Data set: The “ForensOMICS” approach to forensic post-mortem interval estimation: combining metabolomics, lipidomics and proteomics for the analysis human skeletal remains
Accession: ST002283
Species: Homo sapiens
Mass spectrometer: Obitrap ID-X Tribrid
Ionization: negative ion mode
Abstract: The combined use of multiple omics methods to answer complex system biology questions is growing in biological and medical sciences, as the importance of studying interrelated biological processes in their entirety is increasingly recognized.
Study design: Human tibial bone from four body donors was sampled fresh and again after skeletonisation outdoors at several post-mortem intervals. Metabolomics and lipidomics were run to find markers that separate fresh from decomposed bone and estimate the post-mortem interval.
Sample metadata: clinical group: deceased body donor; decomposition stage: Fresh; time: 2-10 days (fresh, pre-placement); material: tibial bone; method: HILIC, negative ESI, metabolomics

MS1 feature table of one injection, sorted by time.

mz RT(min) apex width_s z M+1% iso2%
727.387 0.85 3.7e4 5 - - -
684.337 1.29 4.2e4 16 - - -
475.155 1.44 3.1e4 5 - - -
763.573 1.46 4.0e4 5 - - -
397.087 1.46 3.8e4 7 - - -
421.297 1.47 1.6e5 6 1 31 -
380.270 1.47 7.8e4 8 - - -
469.126 1.47 4.3e4 7 1 27 -
494.150 1.47 3.2e4 5 - - -
691.534 1.48 1.6e5 5 1 44 16
569.334 1.48 1.0e5 6 1 45 15
511.173 1.48 9.8e4 5 1 30 13
421.278 1.48 4.9e4 6 1 23 -
730.436 1.48 4.9e4 5 1 59 38
625.448 1.48 4.6e4 5 1 49 -
451.309 1.48 4.4e4 5 - - -
600.373 1.48 4.2e4 5 1 43 -
805.620 1.48 4.1e4 5 1 68 -
377.299 1.48 4.1e4 8 - - -
643.710 1.48 4.0e4 7 2 43 -
641.373 1.48 4.0e4 6 1 58 -
375.256 1.48 3.6e4 7 - - -
422.111 1.48 3.6e4 5 - - -
536.197 1.48 3.5e4 5 1 55 -
391.250 1.48 3.1e4 4 - - -
379.278 1.49 1.4e5 7 - - -
493.357 1.49 1.1e5 8 1 24 -
527.287 1.49 4.5e4 5 1 43 -
572.341 1.49 3.6e4 5 1 37 -
377.242 1.50 4.8e4 7 - - -
700.189 1.51 4.4e4 4 - - -
438.287 1.52 1.2e5 6 1 23 -
675.387 1.52 1.1e5 7 1 41 26
561.301 1.52 1.0e5 8 1 33 11
466.300 1.52 9.6e4 8 1 32 -
633.340 1.52 8.7e4 5 1 45 13
708.524 1.52 4.2e4 3 1 37 -
997.331 1.52 3.4e4 5 - - -
586.324 1.53 4.2e4 6 - - -
528.164 1.53 3.6e4 6 1 35 -
489.265 1.54 5.1e4 6 - - -
432.992 1.54 3.8e4 5 - - -
601.321 1.54 3.2e4 4 - - -
370.074 1.55 1.0e5 7 - - -
407.167 1.55 8.0e4 6 - - -
431.226 1.55 4.9e4 6 - - -
717.179 1.55 4.1e4 4 - - -
1061.493 1.56 3.3e4 4 - - -
1055.484 1.56 3.2e4 5 - - -
915.291 1.57 8.1e4 3 - - -
1123.517 1.57 3.0e4 5 - - -
368.245 1.58 1.3e5 11 - - -
364.966 1.58 1.3e5 5 - - -
769.233 1.58 7.7e4 2 - - -
888.271 1.58 7.3e4 3 - - -
1069.491 1.58 5.4e4 4 - - -
439.282 1.58 5.0e4 4 - - -
1117.510 1.58 4.7e4 2 1 67 -
968.450 1.58 4.4e4 4 - - -
483.325 1.58 4.3e4 5 - - -
873.607 1.58 3.9e4 6 - - -
686.338 1.58 3.5e4 3 - - -
1025.482 1.58 3.4e4 5 - - -
742.215 1.58 5.9e4 3 - - -
1012.474 1.58 5.4e4 3 - - -
638.322 1.58 5.1e4 3 - - -
1041.495 1.58 4.6e4 6 - - -
755.371 1.58 4.4e4 5 1 62 -
1033.477 1.58 4.4e4 4 - - -
537.114 1.58 4.2e4 8 - - -
959.979 1.58 4.2e4 4 - - -
1048.484 1.58 3.8e4 3 - - -
966.470 1.58 3.6e4 4 - - -
925.440 1.59 6.8e4 5 - - -
1053.493 1.59 5.2e4 5 - - -
970.458 1.59 4.5e4 3 - - -
983.457 1.59 4.2e4 3 - - -
1032.478 1.59 4.2e4 3 - - -
580.163 1.59 3.5e4 6 - - -
706.238 1.60 1.4e5 6 1 33 -
487.305 1.60 1.2e5 5 - - -
752.243 1.60 1.0e5 6 - - -
476.960 1.60 5.0e4 2 - - -
990.462 1.60 4.2e4 6 - - -
523.141 1.62 1.6e5 3 - - -
909.449 1.62 1.2e5 3 - - -
637.322 1.62 9.8e4 9 - - -
852.295 1.62 8.1e4 6 - - -
473.289 1.62 8.0e4 4 - - -
759.521 1.62 6.6e4 7 - - -
490.098 1.62 6.1e4 2 - - -
457.204 1.62 5.6e4 7 - - -
656.300 1.62 5.4e4 2 - - -
465.074 1.62 3.9e4 3 - - -
969.447 1.62 3.3e4 4 - - -
601.157 1.63 1.5e5 5 - - -
645.245 1.63 1.3e5 4 - - -
710.312 1.63 9.7e4 6 - - -
420.990 1.63 9.2e4 5 - - -
579.160 1.63 7.9e4 8 - - -
535.383 1.63 7.9e4 3 - - -
539.206 1.63 7.6e4 2 - - -
610.244 1.63 7.2e4 4 - - -
472.090 1.63 6.8e4 4 - - -
787.186 1.63 6.6e4 4 - - -
359.207 1.63 6.4e4 5 - - -
498.021 1.63 6.4e4 4 - - -
493.357 1.63 5.9e4 4 - - -
709.358 1.63 5.2e4 5 - - -
640.293 1.63 5.2e4 4 - - -
388.160 1.63 5.1e4 5 - - -
604.220 1.64 1.4e5 4 - - -
445.071 1.64 1.3e5 5 - - -
482.185 1.64 1.2e5 3 - - -
581.217 1.64 1.1e5 4 - - -
526.206 1.64 1.0e5 5 - - -
470.149 1.64 9.9e4 3 - - -
667.306 1.64 9.8e4 5 - - -
655.086 1.64 9.4e4 3 - - -
487.165 1.64 9.3e4 5 - - -
567.238 1.64 9.2e4 4 - - -
456.170 1.64 8.9e4 3 - - -
695.336 1.64 7.3e4 7 - - -
526.174 1.64 7.2e4 2 - - -
501.089 1.64 7.2e4 3 - - -
429.122 1.64 6.5e4 2 - - -
722.345 1.64 5.6e4 5 - - -
705.204 1.64 1.4e5 4 - - -
829.280 1.64 1.2e5 5 - - -
368.156 1.64 1.1e5 5 - - -
583.229 1.64 1.1e5 4 - - -
510.179 1.64 1.1e5 3 - - -
399.236 1.64 1.1e5 4 - - -
555.238 1.64 1.1e5 5 - - -
527.245 1.64 1.0e5 5 - - -
786.375 1.64 9.8e4 5 - - -
540.190 1.64 9.4e4 2 - - -
385.097 1.64 9.1e4 3 - - -
819.197 1.64 8.7e4 5 - - -
665.324 1.64 8.2e4 8 - - -
499.126 1.64 8.0e4 3 - - -
427.142 1.64 7.9e4 3 - - -
616.350 1.64 7.8e4 5 - - -
496.200 1.64 7.7e4 3 - - -
385.221 1.64 7.6e4 6 - - -
409.094 1.64 7.5e4 8 - - -
527.208 1.64 7.3e4 5 - - -
1145.285 1.64 7.2e4 5 - - -
409.220 1.64 7.2e4 8 - - -
512.195 1.64 7.1e4 4 - - -
625.244 1.64 7.0e4 4 - - -
865.202 1.64 6.6e4 5 - - -
496.164 1.64 6.5e4 2 - - -
592.270 1.64 6.5e4 8 - - -
669.325 1.64 6.4e4 5 - - -
598.281 1.64 6.2e4 5 - - -
447.184 1.64 5.9e4 5 - - -
610.281 1.64 5.5e4 3 - - -
681.321 1.64 5.4e4 4 - - -
823.395 1.64 5.3e4 4 - - -
383.205 1.64 5.3e4 7 - - -
517.070 1.64 5.3e4 3 - - -
485.199 1.64 5.1e4 6 - - -
621.298 1.64 5.1e4 6 - - -
569.254 1.64 4.9e4 4 - - -
663.110 1.64 4.7e4 4 - - -
824.411 1.64 4.6e4 6 - - -
566.255 1.64 4.5e4 8 - - -
511.250 1.65 1.6e5 6 - - -
518.223 1.65 1.6e5 6 - - -
608.257 1.65 1.4e5 3 - - -
426.123 1.65 1.3e5 5 - - -
483.219 1.65 1.3e5 5 - - -
439.193 1.65 1.2e5 5 - - -
385.132 1.65 1.1e5 3 - - -
509.234 1.65 1.1e5 6 1 39 -
570.287 1.65 1.1e5 8 - - -
513.266 1.65 9.4e4 5 - - -
395.242 1.65 9.3e4 5 - - -
681.355 1.65 8.7e4 9 - - -
470.185 1.65 8.4e4 3 - - -
459.220 1.65 8.3e4 6 - - -
539.245 1.65 8.0e4 6 - - -
554.257 1.65 7.7e4 5 - - -
525.229 1.65 7.7e4 8 - - -
538.261 1.65 7.5e4 3 - - -
541.223 1.65 7.5e4 5 - - -
653.327 1.65 7.5e4 5 - - -
606.287 1.65 7.2e4 6 - - -
564.276 1.65 7.2e4 7 - - -
552.277 1.65 7.2e4 8 - - -
624.296 1.65 7.1e4 6 - - -
600.298 1.65 6.9e4 6 - - -
741.180 1.65 6.4e4 4 - - -
410.166 1.65 6.3e4 8 - - -
427.230 1.65 6.2e4 9 - - -
764.356 1.65 5.5e4 8 - - -
738.375 1.65 5.4e4 2 - - -
540.241 1.65 4.7e4 6 - - -
356.155 1.65 4.7e4 3 - - -
415.231 1.65 4.7e4 6 - - -
499.250 1.66 1.6e5 5 - - -
412.182 1.66 1.6e5 5 - - -
493.140 1.66 1.4e5 3 - - -
370.171 1.66 1.4e5 4 - - -
455.224 1.66 1.2e5 3 - - -
471.219 1.66 1.2e5 5 - - -
442.192 1.66 1.1e5 5 - - -
368.192 1.66 1.1e5 9 - - -
554.292 1.66 1.1e5 5 - - -
485.235 1.66 1.1e5 6 - - -
493.239 1.66 1.1e5 5 - - -
580.271 1.66 9.8e4 6 - - -
679.339 1.66 9.7e4 5 - - -
513.229 1.66 9.4e4 6 - - -
515.245 1.66 9.3e4 5 - - -
667.340 1.66 9.3e4 8 - - -
541.260 1.66 9.2e4 5 - - -
572.266 1.66 9.1e4 5 - - -
639.309 1.66 9.0e4 6 - - -
465.208 1.66 9.0e4 6 - - -
524.195 1.66 8.8e4 2 - - -
596.303 1.66 8.8e4 9 - - -
523.249 1.66 8.7e4 8 - - -
712.102 1.66 8.6e4 4 - - -
438.197 1.66 8.5e4 8 - - -
425.214 1.66 8.4e4 6 - - -
408.186 1.66 8.4e4 6 - - -
444.208 1.66 8.3e4 6 - - -
495.219 1.66 8.1e4 6 - - -
505.227 1.66 8.0e4 5 - - -
741.138 1.66 8.0e4 3 - - -
424.181 1.66 7.9e4 5 - - -
655.340 1.66 7.8e4 4 - - -
454.192 1.66 7.7e4 5 - - -
422.202 1.66 7.7e4 8 - - -
439.229 1.66 7.6e4 6 - - -
484.201 1.66 7.5e4 3 - - -
453.208 1.66 7.5e4 3 - - -
371.155 1.66 7.1e4 5 - - -
654.070 1.66 7.1e4 3 - - -
481.203 1.66 7.1e4 6 - - -
353.145 1.66 6.8e4 7 - - -
564.997 1.66 6.7e4 3 - - -
430.192 1.66 6.6e4 9 - - -
623.313 1.66 6.3e4 6 - - -
530.220 1.66 6.2e4 6 - - -
522.180 1.66 6.0e4 4 - - -
411.236 1.66 5.8e4 6 - - -
436.180 1.66 5.3e4 5 - - -
784.362 1.66 4.2e4 9 - - -
367.211 1.67 1.6e5 4 - - -
671.346 1.67 1.4e5 3 - - -
375.216 1.67 1.3e5 5 - - -
440.213 1.67 1.3e5 9 - - -
525.265 1.67 1.3e5 6 - - -
355.160 1.67 1.3e5 7 - - -
355.247 1.67 1.2e5 4 - - -
384.187 1.67 1.2e5 6 - - -
495.256 1.67 1.2e5 10 - - -
456.207 1.67 1.2e5 4 - - -
582.287 1.67 1.1e5 6 - - -
458.223 1.67 1.1e5 4 - - -
551.234 1.67 1.0e5 6 1 53 -
416.213 1.67 1.0e5 8 - - -
398.166 1.67 9.9e4 6 - - -
441.209 1.67 9.8e4 7 - - -
382.171 1.67 9.8e4 9 - - -
468.207 1.67 9.5e4 4 - - -
472.239 1.67 9.5e4 9 - - -
501.265 1.67 9.1e4 3 - - -
543.276 1.67 8.3e4 8 - - -
501.230 1.67 8.3e4 5 - - -
515.281 1.67 8.1e4 9 - - -
354.176 1.67 8.0e4 5 - - -
417.197 1.67 8.0e4 3 - - -
568.271 1.67 8.0e4 6 - - -
625.447 1.67 8.0e4 3 - - -
526.263 1.67 7.9e4 6 - - -
388.182 1.67 7.8e4 6 - - -
486.218 1.67 7.7e4 3 - - -
713.106 1.67 7.4e4 3 - - -
540.277 1.67 7.2e4 7 - - -
608.302 1.67 7.1e4 6 - - -
498.217 1.67 6.6e4 5 - - -
391.210 1.67 6.6e4 4 - - -
403.181 1.67 6.6e4 6 - - -
397.258 1.67 6.4e4 3 - - -
637.294 1.67 6.4e4 6 - - -
473.198 1.67 6.4e4 7 - - -
365.195 1.67 6.4e4 3 - - -
651.310 1.67 6.3e4 3 - - -
441.245 1.67 6.3e4 3 - - -
428.176 1.67 6.1e4 4 - - -
519.254 1.67 5.9e4 9 - - -
401.166 1.67 5.9e4 6 - - -
405.174 1.67 5.7e4 6 - - -
478.226 1.67 5.3e4 2 - - -
651.345 1.67 5.1e4 8 - - -
567.275 1.67 5.0e4 8 - - -
372.187 1.67 4.8e4 8 - - -
397.170 1.67 4.6e4 8 - - -
694.352 1.67 4.6e4 5 - - -
479.224 1.67 4.2e4 6 - - -
469.240 1.68 1.6e5 6 - - -
428.213 1.68 1.4e5 4 - - -
414.197 1.68 1.3e5 7 - - -
555.276 1.68 1.2e5 5 1 55 -
393.226 1.68 1.1e5 5 - - -
656.086 1.68 1.0e5 5 - - -
803.171 1.68 1.0e5 5 - - -
424.964 1.68 9.9e4 3 - - -
547.250 1.68 9.8e4 6 - - -
452.213 1.68 9.4e4 6 - - -
473.235 1.68 9.3e4 6 - - -
544.272 1.68 8.9e4 4 - - -
461.199 1.68 8.5e4 5 - - -
376.146 1.68 8.4e4 5 - - -
586.281 1.68 8.1e4 5 - - -
604.110 1.68 8.0e4 2 - - -
371.242 1.68 7.8e4 4 - - -
506.186 1.68 7.5e4 3 - - -
357.205 1.68 7.4e4 3 - - -
388.170 1.68 7.2e4 8 - - -
458.986 1.68 7.0e4 5 - - -
356.192 1.68 6.9e4 7 - - -
502.226 1.68 6.9e4 4 - - -
553.261 1.68 6.7e4 8 - - -
453.245 1.68 6.6e4 13 - - -
472.177 1.68 6.6e4 3 - - -
380.192 1.68 6.5e4 13 - - -
572.303 1.68 6.4e4 4 - - -
357.139 1.68 6.1e4 6 - - -
433.167 1.68 6.0e4 3 - - -
429.196 1.68 5.9e4 4 - - -
427.180 1.68 5.3e4 8 - - -
415.181 1.68 4.8e4 7 - - -
683.370 1.68 4.8e4 5 - - -
500.233 1.68 4.6e4 7 - - -
394.171 1.68 4.2e4 3 - - -
352.197 1.68 4.0e4 8 - - -
379.159 1.68 3.4e4 3 - - -
426.197 1.69 1.3e5 6 - - -
363.142 1.69 1.2e5 5 - - -
381.263 1.69 1.2e5 7 - - -
654.106 1.69 1.1e5 3 - - -
514.322 1.69 1.1e5 4 - - -
385.171 1.69 1.0e5 8 - - -
481.240 1.69 8.9e4 11 - - -
445.205 1.69 8.7e4 5 - - -
529.261 1.69 8.4e4 4 - - -
484.239 1.69 8.4e4 6 - - -
367.160 1.69 7.8e4 10 - - -
483.255 1.69 6.5e4 8 - - -
400.218 1.69 6.3e4 6 - - -
628.090 1.69 6.2e4 3 - - -
465.245 1.69 6.1e4 6 - - -
476.213 1.69 5.7e4 5 - - -
406.183 1.69 4.9e4 3 - - -
454.228 1.70 1.3e5 8 - - -
433.203 1.70 1.2e5 2 - - -
383.191 1.70 9.4e4 8 - - -
494.968 1.70 9.0e4 5 - - -
431.188 1.70 8.8e4 5 - - -
527.282 1.70 8.6e4 8 - - -
470.223 1.70 8.3e4 10 - - -
670.101 1.70 8.2e4 3 - - -
459.183 1.70 7.7e4 5 - - -
396.223 1.70 7.5e4 8 - - -
447.221 1.70 7.3e4 5 - - -
507.255 1.70 7.2e4 11 - - -
584.302 1.70 7.1e4 7 - - -
441.140 1.70 6.7e4 2 - - -
402.161 1.70 6.4e4 5 - - -
652.328 1.70 6.1e4 5 - - -
594.285 1.70 6.0e4 6 - - -
469.204 1.70 5.7e4 6 - - -
405.210 1.70 5.1e4 4 - - -
362.130 1.70 4.9e4 5 - - -
488.213 1.70 4.7e4 8 - - -
598.318 1.70 4.6e4 7 - - -
497.332 1.70 4.5e4 9 - - -
441.195 1.70 4.3e4 6 - - -
411.185 1.70 4.3e4 6 - - -
409.169 1.70 3.9e4 6 - - -
403.218 1.70 3.6e4 5 - - -
424.218 1.71 1.4e5 9 - - -
522.982 1.71 9.7e4 5 - - -
352.247 1.71 8.3e4 5 - - -
367.103 1.71 7.9e4 3 - - -
362.166 1.71 7.7e4 3 - - -
376.182 1.71 7.2e4 4 - - -
506.987 1.71 6.2e4 5 - - -
487.215 1.71 6.2e4 4 - - -
387.186 1.71 6.1e4 8 - - -
390.198 1.71 5.2e4 3 - - -
456.244 1.72 1.1e5 10 - - -
354.263 1.72 8.8e4 3 - - -
392.974 1.72 8.3e4 5 - - -
399.186 1.72 7.3e4 10 - - -
